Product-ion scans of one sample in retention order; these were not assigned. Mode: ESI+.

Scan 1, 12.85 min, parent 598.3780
strong (>30%): 563.390 149.131

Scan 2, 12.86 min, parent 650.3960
strong (>30%): 633.461 631.090 615.373 552.301 548.483 529.442 389.234 263.034 237.113 102.064

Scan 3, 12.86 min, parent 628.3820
strong (>30%): 628.387 133.088
medium (5-30%): 619.668 584.379 543.358 419.206 407.071 356.062 309.199 133.082

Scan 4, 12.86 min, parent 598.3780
strong (>30%): 590.423 385.183

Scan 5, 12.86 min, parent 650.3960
strong (>30%): 621.410 620.902 492.175 445.194 439.212 397.046 383.327 350.153 301.040 265.091

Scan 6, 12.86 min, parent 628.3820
strong (>30%): 599.889 561.417 386.409 370.318 275.121 199.046 177.118 133.085
medium (5-30%): 611.572 598.888

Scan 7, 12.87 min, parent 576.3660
strong (>30%): 559.423 504.340 430.254 419.830 396.933 375.833 363.277 212.164 133.081 111.075

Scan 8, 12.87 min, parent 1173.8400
strong (>30%): 1173.843
medium (5-30%): 1167.275 1131.542 1077.063 1062.072 832.329 831.974 809.589 763.484 580.716

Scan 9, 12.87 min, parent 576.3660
strong (>30%): 511.960 337.030 265.276 211.100

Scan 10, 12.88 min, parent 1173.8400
strong (>30%): 1108.945 1043.481 952.451 836.564 792.620 737.124 625.422 388.160 383.223 352.999

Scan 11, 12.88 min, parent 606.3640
strong (>30%): 576.898 576.398 436.865 301.104 292.169 285.124 285.109 241.149 111.081 89.060

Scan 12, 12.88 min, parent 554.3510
strong (>30%): 515.263 509.287 490.365 483.372 392.921 369.049 257.057 255.041 249.190 141.044

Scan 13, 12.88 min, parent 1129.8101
strong (>30%): 1125.962 1109.490 1097.228 1089.052 975.622 848.725 829.926 654.782 637.073 471.325

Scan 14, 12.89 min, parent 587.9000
strong (>30%): 553.414 506.400 345.240 309.189 177.108 125.098
medium (5-30%): 586.148 568.396 529.287 243.056

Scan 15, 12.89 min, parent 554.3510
strong (>30%): 517.390 475.523 469.362 425.322 355.074 321.053 309.312 287.284 153.094 133.084

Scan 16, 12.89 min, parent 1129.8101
strong (>30%): 1129.808
medium (5-30%): 1110.399 1097.716 975.972 911.436 827.996 465.405
weak (<5%): 841.304 693.456 249.896

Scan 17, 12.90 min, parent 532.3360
strong (>30%): 524.186 515.370 442.417 375.280 307.141 273.132 265.152 260.945 226.096 73.031

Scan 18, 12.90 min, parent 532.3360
strong (>30%): 515.281 433.456 389.806 368.297 327.257 304.969 286.136 258.961 247.173 133.085

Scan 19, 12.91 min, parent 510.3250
strong (>30%): 470.325 469.370 469.208 450.958 427.338 288.123 268.098 238.148 195.117 107.968

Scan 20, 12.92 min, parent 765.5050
strong (>30%): 683.161 642.476 622.371 621.950 598.330 560.171 510.997 459.468 213.017 175.138

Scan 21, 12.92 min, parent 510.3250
strong (>30%): 415.429 387.317 369.261 342.174 177.162 171.074 132.990 110.107 97.105 89.060

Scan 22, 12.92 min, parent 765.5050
strong (>30%): 697.421 625.268 609.424 598.375 541.131 516.417 441.340 387.017 279.126 168.106

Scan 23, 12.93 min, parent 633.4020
strong (>30%): 517.341 513.363 481.390 432.889 398.305 343.127 336.181 275.207 271.156 121.066

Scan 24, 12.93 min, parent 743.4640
strong (>30%): 743.467
medium (5-30%): 736.245 697.344 662.958 633.244 603.547 601.526 405.285 187.078 184.076

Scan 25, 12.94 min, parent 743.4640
strong (>30%): 743.456 662.242
medium (5-30%): 703.443 659.303 603.553 603.535 586.438 555.382 489.304 108.087

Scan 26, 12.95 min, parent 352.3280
strong (>30%): 270.280
medium (5-30%): 271.287
weak (<5%): 271.276

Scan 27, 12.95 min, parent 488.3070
strong (>30%): 448.333 390.194 355.295 321.153 292.210 269.246 256.172 216.905 215.136 152.072

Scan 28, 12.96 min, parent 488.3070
strong (>30%): 447.328 412.146 406.974 332.219 318.271 292.957 267.181 223.127 118.093 59.062

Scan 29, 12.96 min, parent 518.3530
strong (>30%): 473.319 417.253 361.194
medium (5-30%): 474.344 474.323 473.353 443.350 418.259 364.092 362.192

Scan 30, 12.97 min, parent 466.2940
strong (>30%): 425.309 425.280 425.218 301.133 299.182 243.061 133.089
medium (5-30%): 431.332 265.005 157.109

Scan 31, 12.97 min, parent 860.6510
strong (>30%): 860.664
medium (5-30%): 843.667 843.639 798.399 787.578 787.552 297.318 177.113 133.087 87.047

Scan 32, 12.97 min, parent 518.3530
strong (>30%): 473.316 417.259 417.247 361.193
medium (5-30%): 474.323 418.269 362.201 237.123 195.078
weak (<5%): 260.089

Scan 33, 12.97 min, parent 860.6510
strong (>30%): 845.670 843.630 787.570 205.159 175.101 133.087
medium (5-30%): 776.497 470.663 415.266 357.124

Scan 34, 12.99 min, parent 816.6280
strong (>30%): 800.604 800.532 799.607 776.983 341.333 223.158 221.136 207.105 133.087 83.088

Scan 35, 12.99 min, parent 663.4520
strong (>30%): 663.460
medium (5-30%): 629.526 620.060 605.385 380.354 373.743 333.129 253.151 167.107 164.933

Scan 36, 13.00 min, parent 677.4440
strong (>30%): 677.436 614.500 591.146 383.261 209.084 186.937
medium (5-30%): 489.258 291.217 181.119 117.094

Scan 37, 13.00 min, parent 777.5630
strong (>30%): 777.568
weak (<5%): 725.455 605.446 563.371 545.106 494.828 469.396 296.281 208.128 74.092

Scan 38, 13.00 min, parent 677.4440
strong (>30%): 649.745 637.341 636.424 627.329 563.338 559.306 508.199 391.251 210.143 165.059

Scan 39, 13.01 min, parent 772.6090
strong (>30%): 772.611
medium (5-30%): 756.592 755.633 755.580 341.348 265.162 221.133 154.112 134.089 133.091

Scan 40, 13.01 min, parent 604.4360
strong (>30%): 564.996 406.164 379.832 321.247 288.176 266.144
medium (5-30%): 575.721 564.222 451.253 264.183

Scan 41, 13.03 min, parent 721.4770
strong (>30%): 721.474
medium (5-30%): 703.380 676.471 483.396 456.377 431.315 380.169 281.839 209.150 184.081

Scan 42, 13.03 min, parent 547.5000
strong (>30%): 227.213 210.187
medium (5-30%): 228.218 210.198
weak (<5%): 514.474 404.318 358.273 305.147 284.300 259.086

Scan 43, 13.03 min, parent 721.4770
strong (>30%): 721.486
medium (5-30%): 553.565
weak (<5%): 683.448 677.425 645.496 638.911 576.534 520.430 259.097 136.124

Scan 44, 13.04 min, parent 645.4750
strong (>30%): 600.464 561.349 515.125 489.223 460.288 447.347 389.318 376.313 369.307 140.954

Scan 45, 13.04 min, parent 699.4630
strong (>30%): 675.198 288.709 261.062
medium (5-30%): 657.421 649.724 585.370 540.268 388.456 271.161 219.142

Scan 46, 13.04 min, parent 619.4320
strong (>30%): 619.436
medium (5-30%): 609.930 557.338 540.705 488.050 473.806 450.273 413.159 301.144 280.258

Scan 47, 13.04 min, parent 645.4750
strong (>30%): 604.979 604.377 587.494 563.408 556.481 546.273 530.464 489.229 459.281 134.091

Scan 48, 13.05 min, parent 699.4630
strong (>30%): 693.755 664.497 657.429 649.941 498.179 469.726 320.163
medium (5-30%): 683.976 443.520 265.193

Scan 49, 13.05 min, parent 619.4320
strong (>30%): 619.438
medium (5-30%): 449.090 405.044 368.262 282.192 265.141 224.104 195.100 151.080 136.048

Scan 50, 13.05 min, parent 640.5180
strong (>30%): 133.090
medium (5-30%): 640.526 624.513 623.523 579.510 426.784 341.340 289.148 177.114 85.101

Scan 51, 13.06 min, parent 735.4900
strong (>30%): 735.497
medium (5-30%): 663.733 399.104 259.214
weak (<5%): 659.398 606.229 545.994 452.245 334.944 319.226

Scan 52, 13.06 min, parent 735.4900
strong (>30%): 735.500
medium (5-30%): 613.826
weak (<5%): 699.857 694.983 565.227 562.053 451.224 372.263 335.231 71.087

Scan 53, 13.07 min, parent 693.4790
strong (>30%): 693.479
medium (5-30%): 619.424 428.189
weak (<5%): 652.981 505.394 402.120 393.175 385.266 176.949 101.093

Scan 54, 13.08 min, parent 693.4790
strong (>30%): 693.473
medium (5-30%): 657.435 430.893 429.286 374.677 309.235 208.898 97.106
weak (<5%): 682.534 519.442

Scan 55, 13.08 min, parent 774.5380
strong (>30%): 774.549
weak (<5%): 757.542 722.921 591.356 556.062 497.308 473.157 425.316 335.044 292.184

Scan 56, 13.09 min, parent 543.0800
strong (>30%): 490.509 483.388 450.096 287.089 283.264 275.100 269.076 250.159 207.107 60.056

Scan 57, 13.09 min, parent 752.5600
strong (>30%): 496.328 252.208 252.193
medium (5-30%): 565.465 564.456 497.337 483.371 253.205 227.129 152.104

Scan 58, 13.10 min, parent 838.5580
strong (>30%): 838.565
medium (5-30%): 796.419 481.042 99.089
weak (<5%): 791.551 752.957 724.229 718.224 713.437 608.005

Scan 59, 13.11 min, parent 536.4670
strong (>30%): 496.290 451.354 423.434 413.811 409.371 267.065 257.275 198.158 89.003
medium (5-30%): 74.097

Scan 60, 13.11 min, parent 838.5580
strong (>30%): 838.553
medium (5-30%): 685.189 656.951 542.416 522.314 484.995 430.729
weak (<5%): 755.249 688.884 559.354

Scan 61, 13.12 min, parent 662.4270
strong (>30%): 662.424
medium (5-30%): 615.372 571.509 551.332 543.464 514.381 495.268 389.221 139.119 98.100

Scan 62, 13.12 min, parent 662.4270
strong (>30%): 631.271 628.374 603.318 569.333 551.334 542.141 536.417 429.372 319.197 242.155

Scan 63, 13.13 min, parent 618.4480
strong (>30%): 537.003 479.221 457.324 398.201 325.088 300.315 275.166 253.177 117.957 115.958

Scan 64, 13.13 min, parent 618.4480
strong (>30%): 589.472 577.423 571.354 504.423 491.339 347.265 279.164 195.154 195.070 182.056

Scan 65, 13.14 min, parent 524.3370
strong (>30%): 516.776 507.348 488.424 483.344 280.148 269.196 240.153 225.062 195.128 90.089

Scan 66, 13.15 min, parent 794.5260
strong (>30%): 784.940 776.410 767.177 722.677 722.448 629.172 263.164 244.169 212.156 88.076

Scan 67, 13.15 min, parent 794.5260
strong (>30%): 794.529
weak (<5%): 766.486 629.159 573.923 567.418 481.304 460.260 425.344 355.076 264.134

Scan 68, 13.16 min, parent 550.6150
strong (>30%): 510.340 505.330 441.368 330.673 309.300 296.265 276.149 266.197 227.203 95.084

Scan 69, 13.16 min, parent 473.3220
strong (>30%): 454.110 402.178 308.206 268.218 221.126
medium (5-30%): 402.801 277.216 249.012 205.033 133.082

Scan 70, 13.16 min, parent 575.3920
strong (>30%): 575.388 520.324
medium (5-30%): 549.082 536.538 430.408 404.236 399.051 349.116 329.078 277.174

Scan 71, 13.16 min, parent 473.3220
strong (>30%): 433.323 432.338 431.357 382.281 315.164 262.112 139.906
medium (5-30%): 455.321 203.071 151.073

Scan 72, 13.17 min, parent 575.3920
strong (>30%): 564.481 535.384 441.363 413.147 340.110 319.225 311.180 306.286 248.198 234.166

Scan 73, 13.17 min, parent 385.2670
strong (>30%): 385.268 367.201 345.194 345.183 324.994 221.073 189.143 125.069 111.118 102.011

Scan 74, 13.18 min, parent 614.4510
strong (>30%): 610.263 574.176 569.240 488.339 457.073 374.733 259.091 187.116 133.092 107.043

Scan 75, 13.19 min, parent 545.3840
strong (>30%): 530.917 528.462 517.311 512.443 446.320 420.292 363.179 305.156 289.173 222.133

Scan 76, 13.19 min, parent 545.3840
strong (>30%): 545.391
medium (5-30%): 528.392 498.448 460.416 389.321 344.225 293.328 289.113 257.157 209.208

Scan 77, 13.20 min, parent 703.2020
strong (>30%): 431.091 430.089 429.079 372.099 371.103 356.083 356.068 355.077 343.020 223.066

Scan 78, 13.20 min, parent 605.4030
strong (>30%): 605.398
medium (5-30%): 588.188 564.374 488.435 448.305 418.265 277.209 269.141 194.153 151.081

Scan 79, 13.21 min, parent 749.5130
strong (>30%): 749.516
medium (5-30%): 519.352 412.324 315.186 186.126
weak (<5%): 720.787 687.439 548.311 473.372 253.145

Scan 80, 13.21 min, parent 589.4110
strong (>30%): 589.420
medium (5-30%): 549.011 547.421 483.363 428.360 369.286 348.271 291.115 109.028 105.069

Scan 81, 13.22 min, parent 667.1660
strong (>30%): 430.092 429.093 341.019
medium (5-30%): 612.915 457.425 442.241 355.082 355.070 221.091 207.041

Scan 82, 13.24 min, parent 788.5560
strong (>30%): 771.651 663.918 638.580 591.206 589.069 497.338 223.129 188.102 177.087 157.111

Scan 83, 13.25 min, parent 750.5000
strong (>30%): 722.799 687.454 672.540 631.506 475.356 474.386 463.289 429.306 396.244 184.134

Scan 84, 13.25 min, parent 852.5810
strong (>30%): 852.589
medium (5-30%): 839.283 810.486 799.684 769.328 684.396 571.423 531.509 298.084 208.113

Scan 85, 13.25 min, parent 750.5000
strong (>30%): 750.505
medium (5-30%): 738.522 688.537 670.507 544.330 519.400 489.106 425.262 239.192 161.136

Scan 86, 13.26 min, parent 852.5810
strong (>30%): 852.572
medium (5-30%): 693.566
weak (<5%): 812.436 803.567 675.839 660.481 464.763 444.262 371.115 223.071

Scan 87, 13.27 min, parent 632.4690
strong (>30%): 615.446 517.367 481.433 385.151 355.274 342.228 313.273 293.188 238.179 200.137

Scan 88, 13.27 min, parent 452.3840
strong (>30%): 210.151
medium (5-30%): 371.152 211.165 182.163 128.074 128.065 111.044 101.060 100.080 83.091

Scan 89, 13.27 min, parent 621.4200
strong (>30%): 562.516 545.364 485.321 476.448 401.235 365.185 321.256 287.151 240.119 234.111

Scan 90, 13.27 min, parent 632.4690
strong (>30%): 597.407 415.392 265.257 211.112
medium (5-30%): 548.052 341.303 301.132 295.091 267.112 251.962

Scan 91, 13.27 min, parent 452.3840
strong (>30%): 210.149 128.075
medium (5-30%): 211.157 182.154 111.043
weak (<5%): 425.351 279.198 110.060

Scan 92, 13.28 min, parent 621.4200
strong (>30%): 621.423
medium (5-30%): 455.353 447.291 411.335 385.295 373.041 297.287 109.101
weak (<5%): 197.078 90.975

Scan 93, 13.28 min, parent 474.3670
strong (>30%): 447.276 429.302 359.204 347.184 331.297 293.176 254.997 249.017 165.048 121.005

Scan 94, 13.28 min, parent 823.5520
strong (>30%): 823.557
medium (5-30%): 791.522 789.109 761.572 759.516 611.470 551.503 327.268 269.191 186.121

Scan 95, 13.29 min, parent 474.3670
strong (>30%): 435.284 373.135 344.125 317.214 307.123 263.195 250.140 250.060 249.123 155.007

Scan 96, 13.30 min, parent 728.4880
strong (>30%): 720.834 703.089 636.393 628.448 586.931 554.436 452.308 324.015 311.021 306.156

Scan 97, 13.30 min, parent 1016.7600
strong (>30%): 1016.747
medium (5-30%): 228.207 227.212 227.195
weak (<5%): 994.168 974.751 974.553 934.969 865.079 175.130

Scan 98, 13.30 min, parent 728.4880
strong (>30%): 728.495
weak (<5%): 688.469 650.632 643.509 600.484 543.861 384.051 195.003 117.092 87.063

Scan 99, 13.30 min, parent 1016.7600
strong (>30%): 1016.771 227.203
medium (5-30%): 980.619 911.427 774.562 751.008 483.365 359.277 271.227 227.217

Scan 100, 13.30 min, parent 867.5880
strong (>30%): 867.581
medium (5-30%): 840.535 839.550 827.544 812.598 810.544 782.453 528.817 477.109 235.136

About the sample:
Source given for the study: cover crops
Preparation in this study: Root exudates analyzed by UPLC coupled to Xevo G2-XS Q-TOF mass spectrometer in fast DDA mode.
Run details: material: root exudate
Study: CoverCrop RootExudates LCMS/MS DDA
